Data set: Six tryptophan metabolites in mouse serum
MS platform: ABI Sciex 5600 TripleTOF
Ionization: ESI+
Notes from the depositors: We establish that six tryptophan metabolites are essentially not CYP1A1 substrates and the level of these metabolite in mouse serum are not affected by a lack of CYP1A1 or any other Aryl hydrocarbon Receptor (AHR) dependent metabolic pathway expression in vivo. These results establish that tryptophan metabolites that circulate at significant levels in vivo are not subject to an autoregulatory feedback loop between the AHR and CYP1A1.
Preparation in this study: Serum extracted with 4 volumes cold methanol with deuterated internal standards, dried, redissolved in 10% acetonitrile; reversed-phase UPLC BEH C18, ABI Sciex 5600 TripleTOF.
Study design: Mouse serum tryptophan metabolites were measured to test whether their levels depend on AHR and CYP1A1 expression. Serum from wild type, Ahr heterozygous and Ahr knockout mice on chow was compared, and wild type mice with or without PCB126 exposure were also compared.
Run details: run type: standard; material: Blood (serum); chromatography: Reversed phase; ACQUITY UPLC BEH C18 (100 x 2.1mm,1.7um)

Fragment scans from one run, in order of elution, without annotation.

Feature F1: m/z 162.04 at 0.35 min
Strong (20-100%) | 57.934 58.942 73.029 98.961 99.970 116.073 126.964
Weak (0-20%) | 70.065 76.954 143.958

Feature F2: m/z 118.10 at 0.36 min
Strong (20-100%) | 55.934 58.064 59.073 71.929 72.937
Weak (0-20%) | 57.935 58.942 89.939 98.962

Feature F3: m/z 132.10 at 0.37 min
Strong (20-100%) | 72.936 90.903
Weak (0-20%) | 55.934 56.935 71.928 73.938 90.939 113.958

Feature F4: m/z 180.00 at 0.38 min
Strong (20-100%) | 91.053

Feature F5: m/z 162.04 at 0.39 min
Strong (20-100%) | 73.029 116.074
Weak (0-20%) | 55.935 57.933 58.942 70.065 98.965 99.967 126.970 134.068

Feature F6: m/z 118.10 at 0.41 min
Strong (20-100%) | 55.934 58.065 59.072 71.930 72.937 89.940
Weak (0-20%) | 57.889 57.932

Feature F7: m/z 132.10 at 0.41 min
Strong (20-100%) | 72.935 90.903
Weak (0-20%) | 55.934 62.931 71.928 73.937 89.939

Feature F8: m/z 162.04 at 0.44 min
Strong (20-100%) | 57.936 58.943 73.028 98.960 99.969 116.072
Weak (0-20%) | 70.063 115.958 126.971 134.068

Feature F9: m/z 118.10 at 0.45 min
Strong (20-100%) | 55.934 58.065 59.073 71.930 72.937
Weak (0-20%) | 57.934 58.942 89.938

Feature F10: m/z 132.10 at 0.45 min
Strong (20-100%) | 72.934 90.903
Weak (0-20%) | 55.934 71.931 73.937 89.936 90.940 113.957

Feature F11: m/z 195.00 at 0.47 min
Strong (20-100%) | 114.915 114.964 130.900 177.085

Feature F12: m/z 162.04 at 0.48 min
Strong (20-100%) | 57.934 73.029 99.967
Weak (0-20%) | 58.941 70.066 98.961 116.072 126.967 134.075 143.957

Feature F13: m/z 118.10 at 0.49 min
Strong (20-100%) | 55.934 58.065 59.072 71.928 72.937
Weak (0-20%) | 57.935 89.940

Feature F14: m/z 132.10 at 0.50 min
Strong (20-100%) | 72.934 90.903
Weak (0-20%) | 55.934 67.932 71.929 73.937 89.939 90.940 113.958

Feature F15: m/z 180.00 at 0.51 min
Strong (20-100%) | 84.957

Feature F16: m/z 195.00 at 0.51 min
Strong (20-100%) | 148.936

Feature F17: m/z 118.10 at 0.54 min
Strong (20-100%) | 55.935 58.065 59.072 71.929 72.936 89.940
Weak (0-20%) | 57.934 58.944 99.967 100.939

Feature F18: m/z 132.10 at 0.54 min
Strong (20-100%) | 72.935 90.902
Weak (0-20%) | 55.934 62.929 71.929 73.937 89.937 90.939

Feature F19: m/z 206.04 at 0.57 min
Strong (20-100%) | 73.027

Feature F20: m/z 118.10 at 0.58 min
Strong (20-100%) | 55.934 58.065 59.073 71.929 72.936 89.938
Weak (0-20%) | 57.936 100.941

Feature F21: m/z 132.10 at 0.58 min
Strong (20-100%) | 72.935 90.903
Weak (0-20%) | 55.933 55.937 62.928 71.927 73.937

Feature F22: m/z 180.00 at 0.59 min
Strong (20-100%) | 180.093

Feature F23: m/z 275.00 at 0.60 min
Strong (20-100%) | 171.875

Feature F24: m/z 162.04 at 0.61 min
Strong (20-100%) | 55.935 57.934 73.028 98.960
Weak (0-20%) | 56.941 58.942 99.971 116.068 126.965 134.072

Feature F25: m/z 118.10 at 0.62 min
Strong (20-100%) | 55.934 58.065 59.073 71.929 72.937
Weak (0-20%) | 89.941

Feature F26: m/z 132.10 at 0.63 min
Strong (20-100%) | 90.903
Weak (0-20%) | 55.934 62.931 71.929 72.936 73.937 89.939 90.939 113.960

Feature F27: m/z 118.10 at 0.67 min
Strong (20-100%) | 55.934 58.065 59.072 71.930 72.937
Weak (0-20%) | 56.939 58.944 89.939

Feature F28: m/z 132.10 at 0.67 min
Strong (20-100%) | 72.936 90.903
Weak (0-20%) | 55.934 71.929 73.936 89.938 90.941 103.956 113.952

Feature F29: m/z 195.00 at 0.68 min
Strong (20-100%) | 163.070

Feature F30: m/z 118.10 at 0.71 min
Strong (20-100%) | 55.934 58.066 59.073 71.929 72.937
Weak (0-20%) | 57.935 58.943 89.939

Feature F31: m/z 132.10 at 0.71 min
Strong (20-100%) | 72.936 90.903
Weak (0-20%) | 55.933 56.934 71.928 73.936 89.941 90.940 113.959

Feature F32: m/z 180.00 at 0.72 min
Strong (20-100%) | 79.054

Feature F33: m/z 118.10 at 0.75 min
Strong (20-100%) | 55.934 58.064 59.072 71.929 72.937 89.938
Weak (0-20%) | 56.943 57.934 98.960

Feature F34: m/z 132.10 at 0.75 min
Strong (20-100%) | 72.935 90.903
Weak (0-20%) | 55.935 62.931 71.930 73.936 89.940 90.940 103.964 113.960

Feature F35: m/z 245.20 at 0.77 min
Strong (20-100%) | 215.093

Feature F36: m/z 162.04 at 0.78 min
Strong (20-100%) | 73.028 116.070
Weak (0-20%) | 55.936 57.931 70.064 98.958 99.969 126.964 134.073 143.954

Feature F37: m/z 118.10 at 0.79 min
Strong (20-100%) | 55.933 58.064 71.928 72.937 89.939
Weak (0-20%) | 59.072

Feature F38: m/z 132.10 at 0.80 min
Strong (20-100%) | 72.936 90.903
Weak (0-20%) | 55.934 71.930 73.936 89.940

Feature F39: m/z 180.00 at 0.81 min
Strong (20-100%) | 120.951

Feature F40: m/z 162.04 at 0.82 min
Strong (20-100%) | 73.027 116.070 143.963
Weak (0-20%) | 57.934 57.941 58.942 70.066 98.960 99.971 126.962

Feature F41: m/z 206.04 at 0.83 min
Strong (20-100%) | 73.028

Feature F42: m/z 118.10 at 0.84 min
Strong (20-100%) | 55.934 58.065 59.072 71.929 72.937
Weak (0-20%) | 59.929 89.938

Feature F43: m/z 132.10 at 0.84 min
Strong (20-100%) | 90.902
Weak (0-20%) | 55.933 71.930 72.936 73.938 89.940 113.959

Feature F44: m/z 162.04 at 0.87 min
Strong (20-100%) | 73.028 98.961 116.071
Weak (0-20%) | 57.934 58.942 70.066 84.961 99.967 127.977 144.066

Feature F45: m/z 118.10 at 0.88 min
Strong (20-100%) | 55.934 58.065 59.074 71.930 72.937 89.940
Weak (0-20%) | 57.935 76.929

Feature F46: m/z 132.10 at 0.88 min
Strong (20-100%) | 62.929 72.937 90.902
Weak (0-20%) | 55.933 62.980 71.929 73.938 89.940 103.956 113.959

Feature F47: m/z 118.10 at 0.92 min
Strong (20-100%) | 55.934 58.064 59.073 71.929 72.937 89.940
Weak (0-20%) | 57.935

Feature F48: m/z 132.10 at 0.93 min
Strong (20-100%) | 62.929 72.938 90.902 103.957
Weak (0-20%) | 55.934 71.927 73.938 89.942 90.942 113.961

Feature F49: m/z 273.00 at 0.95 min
Strong (20-100%) | 185.050

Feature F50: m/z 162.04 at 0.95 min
Strong (20-100%) | 73.028 98.960 116.074 143.963
Weak (0-20%) | 57.935 58.944 74.938 97.962 99.968

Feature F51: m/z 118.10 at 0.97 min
Strong (20-100%) | 58.065 59.073 71.928 72.937
Weak (0-20%) | 55.935 56.941 89.939

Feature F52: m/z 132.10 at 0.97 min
Strong (20-100%) | 62.928 72.936 90.902
Weak (0-20%) | 55.936 71.929 73.937 89.940 90.941 103.954 113.957

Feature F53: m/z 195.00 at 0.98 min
Strong (20-100%) | 177.088 180.092

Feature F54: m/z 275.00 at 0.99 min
Strong (20-100%) | 142.871

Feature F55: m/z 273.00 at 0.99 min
Strong (20-100%) | 185.063

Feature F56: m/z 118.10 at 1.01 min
Strong (20-100%) | 58.064 59.072 72.937
Weak (0-20%) | 55.934 71.928 89.938

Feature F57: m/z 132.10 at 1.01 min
Strong (20-100%) | 62.929 90.903
Weak (0-20%) | 55.934 71.929 72.932 73.938 89.939 90.939 113.958

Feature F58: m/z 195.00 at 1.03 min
Strong (20-100%) | 55.933 77.039 78.045 121.064 136.047
Weak (0-20%) | 163.077

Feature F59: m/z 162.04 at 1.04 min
Strong (20-100%) | 57.936 73.027 98.961 99.969 116.069
Weak (0-20%) | 56.942 58.947 134.070

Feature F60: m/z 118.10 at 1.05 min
Strong (20-100%) | 55.933 58.065 59.073 71.930 72.937 89.940
Weak (0-20%) | 57.888 57.936

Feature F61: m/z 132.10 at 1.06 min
Strong (20-100%) | 62.928 72.936 90.902
Weak (0-20%) | 55.933 71.928 73.936 103.953 113.955

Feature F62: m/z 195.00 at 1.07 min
Strong (20-100%) | 131.006 135.055 136.048 151.869 163.080

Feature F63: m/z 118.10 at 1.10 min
Strong (20-100%) | 55.934 58.064 59.073 71.929 72.936 89.938
Weak (0-20%) | 57.935 72.081 100.114

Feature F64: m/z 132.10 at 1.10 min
Strong (20-100%) | 72.936 90.903
Weak (0-20%) | 55.933 62.928 71.927 73.937 89.941 90.940 103.957

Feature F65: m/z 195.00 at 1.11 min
Strong (20-100%) | 148.971 163.068
Weak (0-20%) | 108.053

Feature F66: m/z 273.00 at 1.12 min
Strong (20-100%) | 185.057

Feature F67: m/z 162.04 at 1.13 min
Strong (20-100%) | 55.934 58.942 70.062 72.939 73.029 116.069 116.073 126.894
Weak (0-20%) | 100.930 101.940

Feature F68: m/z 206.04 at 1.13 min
Strong (20-100%) | 72.937

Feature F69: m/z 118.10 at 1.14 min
Strong (20-100%) | 55.934 58.065 59.073 71.929 72.937
Weak (0-20%) | 74.094 89.940

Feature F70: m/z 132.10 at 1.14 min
Strong (20-100%) | 72.936 90.903
Weak (0-20%) | 55.934 62.928 71.931 73.937 89.939 90.941 113.956

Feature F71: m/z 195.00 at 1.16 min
Strong (20-100%) | 79.054 132.923 135.040 163.077
Weak (0-20%) | 77.039

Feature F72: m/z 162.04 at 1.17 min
Strong (20-100%) | 55.935 73.027 116.068
Weak (0-20%) | 56.941 58.943 70.066 98.959 99.967 101.942 144.061

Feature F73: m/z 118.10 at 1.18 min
Strong (20-100%) | 55.934 58.064 59.074 71.930 72.937
Weak (0-20%) | 56.939 89.941

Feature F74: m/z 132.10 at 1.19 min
Strong (20-100%) | 72.936 90.903
Weak (0-20%) | 55.934 62.928 71.928 73.939 89.938 113.956

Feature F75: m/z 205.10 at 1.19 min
Strong (20-100%) | 149.025

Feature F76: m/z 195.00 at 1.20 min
Strong (20-100%) | 108.047 136.049 163.074

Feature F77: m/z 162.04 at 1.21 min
Strong (20-100%) | 55.932 57.935 58.941 73.028 98.960 116.073 126.967
Weak (0-20%) | 61.009 99.972 133.952

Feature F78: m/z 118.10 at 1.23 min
Strong (20-100%) | 55.934 58.065 59.074 71.929 72.936 89.940
Weak (0-20%) | 56.946

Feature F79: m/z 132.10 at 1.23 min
Strong (20-100%) | 72.937 90.903
Weak (0-20%) | 55.934 58.066 62.928 71.930 73.937 89.938

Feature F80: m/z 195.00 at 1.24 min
Strong (20-100%) | 88.915 100.914 132.962 134.958 135.046 136.044 163.076 177.090
Weak (0-20%) | 55.933 56.943

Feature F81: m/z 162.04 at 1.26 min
Strong (20-100%) | 55.933 72.938 73.029 116.068 118.925
Weak (0-20%) | 61.016 70.065 98.963 101.927 133.947

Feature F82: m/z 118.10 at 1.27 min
Strong (20-100%) | 58.065 71.929 72.936 89.938
Weak (0-20%) | 55.933 55.948 57.931 59.071 76.936 89.947

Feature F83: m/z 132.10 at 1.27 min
Strong (20-100%) | 62.929 71.928 72.936 90.899 103.901
Weak (0-20%) | 55.934 73.934 89.937

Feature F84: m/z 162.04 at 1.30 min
Strong (20-100%) | 61.011 72.936 73.029 116.070
Weak (0-20%) | 55.935 57.935 58.940 70.068 118.921

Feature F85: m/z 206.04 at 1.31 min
Strong (20-100%) | 188.107

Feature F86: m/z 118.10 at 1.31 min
Strong (20-100%) | 55.934 58.064 71.930 72.936
Weak (0-20%) | 59.075 89.942

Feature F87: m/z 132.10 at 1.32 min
Strong (20-100%) | 55.935 62.928 72.936 90.903 90.939
Weak (0-20%) | 71.928 72.930 73.935 89.937 113.955

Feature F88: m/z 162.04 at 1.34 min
Strong (20-100%) | 57.936 73.029 118.924
Weak (0-20%) | 70.060 72.935 87.902 98.966

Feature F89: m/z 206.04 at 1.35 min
Strong (20-100%) | 121.981

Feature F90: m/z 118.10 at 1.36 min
Strong (20-100%) | 55.934 58.064 59.072 71.929 72.936 89.937
Weak (0-20%) | 57.933

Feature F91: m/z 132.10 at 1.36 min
Strong (20-100%) | 55.934 72.939 73.937 90.903 90.940
Weak (0-20%) | 71.929 72.932 103.961 113.957

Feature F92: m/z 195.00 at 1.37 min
Strong (20-100%) | 55.933 79.032 88.909 116.913 118.925 130.951 132.958 134.958 150.951 176.949

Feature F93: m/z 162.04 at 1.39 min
Strong (20-100%) | 55.934 73.028
Weak (0-20%) | 57.936 61.015 98.958 99.970 100.914 101.928 116.073 118.922

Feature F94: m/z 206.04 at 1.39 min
Strong (20-100%) | 84.959

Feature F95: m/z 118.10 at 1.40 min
Strong (20-100%) | 55.934 58.065 59.072 71.929 72.937 89.940
Weak (0-20%) | 76.927

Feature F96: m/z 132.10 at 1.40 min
Strong (20-100%) | 72.936 90.902
Weak (0-20%) | 61.924 62.930 73.940 90.938 103.957 113.961

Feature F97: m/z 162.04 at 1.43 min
Strong (20-100%) | 55.935 70.063 73.027 99.969 100.912 116.070 118.921 133.951
Weak (0-20%) | 57.936 98.964

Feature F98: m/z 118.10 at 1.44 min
Strong (20-100%) | 58.064 59.072 71.927 72.936 89.939
Weak (0-20%) | 55.934 56.942

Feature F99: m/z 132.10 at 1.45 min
Strong (20-100%) | 55.934 72.935 73.937 90.903
Weak (0-20%) | 62.929 71.928 89.942 90.942 113.958

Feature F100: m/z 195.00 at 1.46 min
Strong (20-100%) | 132.957 151.983 167.082 176.960
